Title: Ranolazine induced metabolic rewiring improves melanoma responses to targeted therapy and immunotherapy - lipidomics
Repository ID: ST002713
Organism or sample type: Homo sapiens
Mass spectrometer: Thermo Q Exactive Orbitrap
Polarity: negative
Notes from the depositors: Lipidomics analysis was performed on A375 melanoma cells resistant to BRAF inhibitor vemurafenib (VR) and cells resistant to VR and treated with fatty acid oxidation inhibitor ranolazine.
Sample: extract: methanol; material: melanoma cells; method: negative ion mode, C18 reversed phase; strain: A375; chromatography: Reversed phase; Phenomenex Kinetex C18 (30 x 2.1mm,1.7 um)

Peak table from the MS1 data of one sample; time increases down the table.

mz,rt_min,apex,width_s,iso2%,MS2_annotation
828.576,3.21,4.9e5,8,-,
353.343,3.21,3.5e5,6,-,
748.551,3.21,3.5e5,3,-,
568.495,3.21,3.4e5,3,-,
732.951,3.21,2.9e5,6,-,
813.977,3.21,2.5e5,7,-,
878.588,3.21,2.3e5,10,-,
830.592,3.22,4.3e6,7,-,PC 35:2; C43H82NO8P [M+CH3COO]-
789.613,3.22,2.4e6,7,10,
1263.831,3.22,2.2e6,4,31,
776.581,3.22,1.7e6,7,-,C42H83NO9P-
892.606,3.22,1.6e6,11,-,
774.566,3.22,6.2e5,6,-,
594.511,3.22,6.0e5,4,-,
854.591,3.22,3.4e5,8,-,
708.497,3.22,2.3e5,6,-,
746.514,3.24,1.4e7,5,-,
792.576,3.24,1.0e7,4,12,
764.521,3.24,7.8e6,7,-,
740.524,3.24,4.6e6,7,-,PE 36:3; C41H76NO8P [M-H]-
672.498,3.24,1.3e6,5,-,
702.509,3.24,9.5e5,6,-,
850.597,3.24,6.5e5,7,-,
824.581,3.24,4.2e5,6,-,
776.523,3.24,4.1e5,4,-,
734.511,3.24,3.4e5,7,-,
409.405,3.24,2.6e5,9,-,
800.582,3.24,2.4e5,7,-,
880.606,3.24,2.1e5,7,-,
818.592,3.26,6.0e7,6,13,
722.513,3.26,2.0e7,6,13,
772.529,3.26,2.4e6,6,-,C45H76NO7P [M-H]-
728.524,3.26,1.6e6,6,-,PE 35:2; C40H76NO8P [M-H]-
826.597,3.26,7.8e5,8,-,
752.523,3.26,7.3e5,5,-,
821.566,3.26,7.3e5,11,-,
852.612,3.26,5.6e5,10,-,
1482.092,3.26,5.0e5,4,56,
794.546,3.26,4.5e5,4,-,
690.505,3.26,3.4e5,13,-,
1142.749,3.26,1.8e5,4,-,
1480.072,3.26,1.8e5,5,-,
919.626,3.26,1.8e5,8,-,
844.607,3.28,2.9e7,6,-,C44H84NO8P [M+CH3COO]-
716.524,3.28,1.9e7,6,11,PE 34:1; C39H76NO8P [M-H]-
748.528,3.28,1.5e7,6,12,
868.607,3.28,2.7e6,9,-,C48H87NO10P-
698.513,3.28,1.6e6,6,-,C39H74NO7P [M-H]-
806.587,3.28,1.2e6,11,10,
367.358,3.28,9.9e5,6,-,
760.529,3.28,9.2e5,5,-,
786.611,3.28,7.1e5,6,-,
1476.099,3.28,4.8e5,6,48,
847.582,3.28,4.7e5,6,-,
856.607,3.28,3.3e5,9,-,
393.374,3.28,2.2e5,4,-,
621.583,3.28,2.1e5,7,-,
423.421,3.28,1.8e5,18,-,
742.540,3.30,3.1e7,6,-,
766.539,3.30,2.4e7,6,17,
790.536,3.30,1.1e7,6,-,
596.526,3.30,6.3e6,5,-,
832.607,3.30,4.0e6,9,12,
599.501,3.30,3.1e6,4,-,
778.596,3.30,1.5e6,5,-,C40H82NO7P [M+CH3COO]-
736.529,3.30,1.4e6,6,-,
536.505,3.30,1.3e6,5,-,
894.622,3.30,1.1e6,7,-,
572.482,3.30,8.0e5,4,24,
591.572,3.30,4.8e5,9,-,
686.513,3.30,4.4e5,5,-,
582.510,3.30,4.1e5,10,-,
1486.087,3.30,2.9e5,9,-,
754.537,3.30,2.6e5,9,-,
920.637,3.30,2.4e5,8,-,
824.542,3.30,1.9e5,11,-,
515.126,3.30,1.8e5,11,-,
792.550,3.32,5.8e6,7,-,
804.613,3.32,4.2e6,7,-,
730.540,3.32,3.9e6,6,12,PE 35:1; C40H78NO8P [M-H]-
533.406,3.32,1.7e6,21,-,
802.597,3.32,1.7e6,6,-,C44H85NO9P-
870.622,3.32,1.6e6,10,-,
858.623,3.32,1.1e6,9,-,C47H89NO10P-
622.542,3.32,9.7e5,5,-,
762.544,3.32,7.4e5,7,-,
674.513,3.32,6.3e5,6,-,
828.613,3.32,5.0e5,10,-,
381.374,3.32,3.4e5,8,-,
712.528,3.32,2.8e5,5,-,
876.613,3.32,2.0e5,14,-,
700.529,3.34,9.1e6,6,12,C39H76NO7P [M-H]-
774.544,3.34,7.2e6,6,-,
821.606,3.34,2.3e6,10,-,
756.555,3.34,8.8e5,8,-,
843.661,3.34,6.0e5,6,-,
854.627,3.34,4.0e5,9,-,
878.628,3.34,2.9e5,11,-,
823.576,3.34,2.1e5,15,-,
599.544,3.34,2.0e5,6,-,
1486.112,3.34,1.9e5,10,-,
781.559,3.34,1.8e5,6,-,
846.622,3.36,1.6e7,8,14,C46H89NO10P-
750.544,3.36,1.2e7,7,15,
776.558,3.36,5.7e6,8,-,C45H80NO7P [M-H]-
595.542,3.36,4.8e6,5,-,
872.639,3.36,2.5e6,8,-,C48H92NO10P [M-H]-
726.545,3.36,2.3e6,8,-,C41H78NO7P [M-H]-
598.517,3.36,8.7e5,4,-,
869.677,3.36,8.2e5,5,-,
1490.120,3.36,3.6e5,6,-,
663.630,3.36,3.0e5,6,-,
738.542,3.36,2.8e5,9,-,
1496.103,3.36,2.7e5,6,-,
451.452,3.36,2.2e5,10,-,
593.373,3.36,1.9e5,23,-,
581.528,3.36,1.8e5,4,-,
695.503,3.36,1.7e5,4,-,
744.555,3.39,3.7e7,8,11,
770.571,3.39,2.1e6,8,-,PE 38:2; C43H82NO8P [M-H]-
794.572,3.39,1.7e6,8,25,PE 40:4; C45H82NO8P [M-H]-
714.545,3.39,7.5e5,8,-,C40H78NO7P [M-H]-
1192.795,3.39,3.4e5,7,-,
849.596,3.39,3.1e5,12,-,
782.571,3.39,3.0e5,8,-,
1488.106,3.39,2.6e5,9,-,
701.559,3.39,2.5e5,4,-,
807.551,3.39,2.3e5,8,-,
764.557,3.39,2.2e5,6,-,
922.653,3.39,1.7e5,8,-,
624.558,3.40,2.3e6,4,-,
830.629,3.40,8.0e5,9,-,
758.571,3.40,6.0e5,7,-,
1030.742,3.40,5.9e5,6,-,
857.678,3.40,5.5e5,5,-,SM 42:2;O2; C47H93N2O6P [M+HCOO]-
806.626,3.40,5.1e5,6,-,
625.505,3.40,4.9e5,3,-,
860.637,3.40,4.5e5,8,-,
866.673,3.40,4.3e5,8,-,
633.619,3.40,3.7e5,7,-,
840.656,3.40,2.6e5,8,-,
826.559,3.40,2.4e5,9,-,
395.390,3.40,2.3e5,9,-,
970.721,3.40,2.3e5,6,-,
898.654,3.40,2.3e5,8,-,
565.539,3.40,1.8e5,5,-,
728.560,3.42,4.8e6,6,11,C41H80NO7P [M-H]-
845.677,3.42,1.8e6,7,10,
778.571,3.42,1.6e6,9,-,
832.644,3.42,7.2e5,6,-,C46H91NO9P-
703.549,3.42,3.8e5,10,-,
651.521,3.42,3.6e5,4,-,
880.644,3.42,2.0e5,9,-,
784.586,3.42,1.9e5,6,-,
871.693,3.44,4.6e6,6,-,
623.574,3.44,4.1e6,5,9,
874.655,3.44,1.1e6,5,-,
1194.810,3.44,4.8e5,5,27,
609.558,3.44,2.4e5,3,-,
465.468,3.44,1.9e5,15,-,
868.689,3.46,3.9e6,5,-,
842.673,3.46,2.7e6,4,13,
772.586,3.46,1.4e6,4,11,
626.547,3.46,8.8e5,3,-,
845.647,3.46,7.5e5,3,-,
900.671,3.46,5.1e5,5,-,
782.651,3.46,4.6e5,4,-,
844.645,3.46,4.5e5,6,-,
854.673,3.46,3.9e5,7,-,
828.658,3.46,2.1e5,5,-,
742.573,3.46,2.0e5,3,-,
627.521,3.47,3.8e6,3,8,
798.603,3.47,9.1e5,7,-,PE 40:2; C45H86NO8P [M-H]-
1032.757,3.47,7.5e5,4,22,
859.696,3.47,7.2e5,6,-,
808.667,3.47,6.4e5,6,-,
972.735,3.47,4.3e5,7,-,
780.590,3.47,3.6e5,8,-,
1395.934,3.47,1.9e5,4,-,
493.500,3.47,1.8e5,9,-,
653.537,3.48,2.0e6,4,-,
652.589,3.48,4.6e5,4,-,
675.667,3.48,3.2e5,7,-,
678.605,3.49,1.1e6,5,-,
856.689,3.49,1.0e6,6,-,
679.552,3.49,7.6e5,4,-,
756.591,3.49,7.5e5,4,13,
707.596,3.49,5.6e5,4,-,
681.581,3.49,4.6e5,3,-,
1371.934,3.49,4.0e5,4,105,
618.582,3.49,2.2e5,4,-,
873.709,3.51,3.0e6,4,14,
704.621,3.51,1.5e6,4,-,
1397.950,3.51,8.8e5,4,-,
876.678,3.51,2.9e5,4,-,
644.598,3.51,2.4e5,4,-,
782.607,3.51,2.2e5,4,-,
507.515,3.51,2.0e5,8,-,
870.705,3.52,7.5e6,3,-,
800.618,3.52,1.3e6,5,11,PE 40:1; C45H88NO8P [M-H]-
810.683,3.52,1.2e6,3,12,
846.661,3.52,8.6e5,3,36,
1423.966,3.52,8.2e5,5,-,
651.606,3.52,6.9e5,3,-,
826.634,3.52,5.8e5,5,-,
902.687,3.52,4.6e5,4,-,
874.682,3.52,4.3e5,3,-,
666.605,3.52,3.5e5,5,-,
695.596,3.52,2.5e5,3,-,
1411.966,3.52,2.3e5,4,-,
952.706,3.52,2.3e5,5,-,
667.553,3.52,1.7e5,5,-,
1399.965,3.53,1.4e6,5,-,
692.621,3.53,8.3e5,6,-,
1449.981,3.53,4.1e5,5,-,
928.702,3.53,3.6e5,5,-,
850.634,3.53,2.4e5,3,-,
655.553,3.54,1.1e7,3,10,
1425.981,3.54,2.3e6,5,-,
641.537,3.54,3.9e5,5,-,
166.086,3.54,3.8e5,16,-,
631.508,3.54,2.9e5,5,-,
230.139,3.54,2.2e5,33,-,
283.167,3.54,1.7e5,18,-,
680.621,3.55,3.0e6,5,11,
1451.997,3.55,1.4e6,5,101,
683.595,3.55,9.1e5,3,-,
681.568,3.55,8.5e5,4,-,
620.598,3.55,4.8e5,3,-,
1413.981,3.55,3.5e5,5,-,
884.720,3.55,2.1e5,3,-,
814.635,3.55,1.7e5,5,-,
706.636,3.56,6.6e6,4,-,
709.611,3.56,1.6e6,4,-,
1401.979,3.56,1.4e6,5,-,
646.614,3.56,8.6e5,4,-,
682.592,3.56,5.1e5,4,-,
1375.964,3.56,3.4e5,5,-,
1439.997,3.56,3.4e5,5,-,
784.623,3.56,2.2e5,3,-,
717.713,3.56,1.9e5,7,-,
1427.995,3.57,2.5e6,4,-,
690.641,3.57,2.1e5,3,-,
664.626,3.57,1.8e5,4,-,
535.546,3.57,1.7e5,8,-,
694.636,3.58,1.5e6,6,13,
828.650,3.58,1.3e6,5,14,
697.611,3.58,4.3e5,4,-,
1415.995,3.58,3.4e5,4,-,
617.483,3.58,2.5e5,21,-,
634.614,3.58,2.3e5,3,-,
898.737,3.58,1.7e5,3,-,
720.652,3.59,2.4e5,4,-,
904.703,3.59,2.2e5,4,-,
549.562,3.59,2.1e5,6,-,
1403.996,3.60,1.8e6,4,39,
1430.008,3.60,1.3e6,5,41,
1456.024,3.60,7.0e5,6,32,
930.718,3.60,4.8e5,4,-,
1377.977,3.60,2.0e5,5,-,
956.734,3.60,1.9e5,4,-,
683.584,3.61,1.1e7,3,11,
708.652,3.61,8.7e6,3,13,
701.595,3.61,4.5e5,18,-,
669.568,3.61,3.8e5,4,-,
659.540,3.61,3.8e5,4,32,
1418.011,3.61,3.1e5,4,33,
711.627,3.62,2.3e6,4,14,
648.630,3.62,1.2e6,3,11,
734.668,3.62,2.8e5,3,-,
692.657,3.63,4.6e5,3,-,
759.761,3.63,1.8e5,6,-,
641.573,3.63,1.7e5,9,-,
722.668,3.64,3.0e5,3,-,
737.632,3.67,2.3e5,3,-,
736.684,3.67,2.0e5,2,-,
958.749,3.67,1.9e5,4,-,
863.694,3.69,1.0e6,3,22,
739.647,3.71,2.2e5,3,-,
283.167,3.85,1.9e5,8,-,
140.071,3.86,2.3e5,8,-,
154.087,3.86,2.2e5,8,-,
230.140,3.88,2.9e5,8,-,
166.087,3.89,5.2e5,8,-,
245.103,3.92,2.2e5,59,-,
329.161,3.92,1.7e5,100,-,
146.965,3.93,4.3e5,9,-,
173.045,3.93,2.9e5,59,-,
215.092,3.93,2.6e5,88,-,
311.169,3.93,2.5e5,62,43,
241.108,3.93,2.0e5,75,-,
265.149,3.94,2.6e5,70,-,
273.135,3.94,2.2e5,110,-,
317.161,3.94,1.8e5,85,-,
325.185,3.95,2.4e5,62,-,
154.087,4.00,2.3e5,3,-,
184.097,4.00,2.1e5,87,-,
283.167,4.00,1.7e5,6,-,
170.118,4.00,1.7e5,5,-,
166.087,4.01,4.8e5,5,-,
230.140,4.01,2.6e5,5,-,
140.071,4.01,2.0e5,5,-,
197.808,4.32,2.2e5,26,-,
744.556,4.34,2.8e5,4,12,
818.593,4.34,4.3e5,5,15,
742.541,4.34,2.1e5,5,-,
844.609,4.34,2.1e5,4,-,
287.995,4.46,2.1e5,68,-,
271.119,4.47,1.8e5,83,-,
435.203,4.52,3.8e5,68,-,
158.975,4.72,8.9e5,21,-,
243.899,4.72,3.0e5,4,-,
209.949,4.72,1.8e5,3,-,
217.003,4.73,8.5e5,4,-,
234.976,4.73,3.4e5,4,35,
201.025,4.73,1.9e5,3,-,
231.087,4.74,2.3e5,10,-,
158.975,4.75,1.1e6,2,3,
158.975,4.78,9.7e5,4,-,
417.322,4.84,1.4e6,9,4,
389.291,4.85,1.5e6,8,4,
